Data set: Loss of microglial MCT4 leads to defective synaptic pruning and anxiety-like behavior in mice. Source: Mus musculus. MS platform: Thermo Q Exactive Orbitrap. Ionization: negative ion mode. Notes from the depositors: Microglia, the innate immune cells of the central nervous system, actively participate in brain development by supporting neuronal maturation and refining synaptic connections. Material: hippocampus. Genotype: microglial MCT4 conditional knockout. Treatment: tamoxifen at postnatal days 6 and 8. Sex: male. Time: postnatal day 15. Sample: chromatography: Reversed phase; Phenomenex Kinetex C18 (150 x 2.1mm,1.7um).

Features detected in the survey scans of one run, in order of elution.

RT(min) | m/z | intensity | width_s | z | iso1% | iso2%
2.75 | 289.129 | 4.9e3 | 24 | - | - | -
2.75 | 680.549 | 4.1e3 | 6 | - | - | -
2.75 | 151.039 | 3.5e3 | 7 | - | - | -
2.75 | 195.042 | 6.0e3 | 8 | - | - | -
2.76 | 115.075 | 5.0e3 | 18 | - | - | -
2.76 | 155.070 | 4.5e3 | 17 | - | - | -
2.77 | 552.273 | 3.5e4 | 6 | 1 | 29 | -
2.77 | 362.282 | 5.3e3 | 5 | - | - | -
2.77 | 642.573 | 4.0e3 | 6 | - | - | -
2.78 | 267.233 | 7.4e4 | 4 | 1 | 23 | -
2.78 | 121.028 | 3.9e4 | 11 | - | - | -
2.78 | 415.306 | 3.6e4 | 2 | - | - | -
2.78 | 125.899 | 8.7e3 | 10 | - | - | -
2.78 | 214.073 | 5.8e3 | 9 | - | - | -
2.78 | 345.155 | 3.6e3 | 9 | - | - | -
2.78 | 443.257 | 3.2e3 | 5 | - | - | -
2.79 | 161.912 | 7.4e3 | 28 | - | - | -
2.79 | 157.086 | 6.0e3 | 23 | - | - | -
2.79 | 85.028 | 4.8e3 | 32 | - | - | -
2.79 | 359.171 | 4.0e3 | 30 | - | - | -
2.79 | 389.365 | 3.4e3 | 4 | - | - | -
2.80 | 390.301 | 2.0e4 | 6 | - | - | -
2.80 | 103.016 | 1.7e4 | 2 | - | - | -
2.80 | 464.314 | 4.0e3 | 5 | - | - | -
2.82 | 111.007 | 3.5e3 | 3 | - | - | -
2.83 | 661.559 | 2.9e4 | 2 | - | - | -
2.83 | 367.242 | 1.3e4 | 4 | - | - | -
2.84 | 103.016 | 1.2e4 | 2 | - | - | -
2.84 | 222.120 | 5.2e3 | 15 | - | - | -
2.84 | 202.036 | 3.6e3 | 4 | - | - | -
2.85 | 106.016 | 5.8e3 | 4 | - | - | -
2.85 | 204.088 | 4.1e3 | 7 | - | - | -
2.86 | 556.303 | 8.2e3 | 3 | - | - | -
2.86 | 255.087 | 5.8e3 | 21 | - | - | -
2.87 | 108.019 | 9.4e4 | 3 | - | - | -
2.87 | 93.008 | 9.3e4 | 3 | - | - | -
2.87 | 69.008 | 5.1e4 | 3 | - | - | -
2.87 | 100.998 | 4.7e4 | 3 | - | - | -
2.87 | 66.008 | 2.6e4 | 4 | - | - | -
2.87 | 106.036 | 1.3e4 | 11 | - | - | -
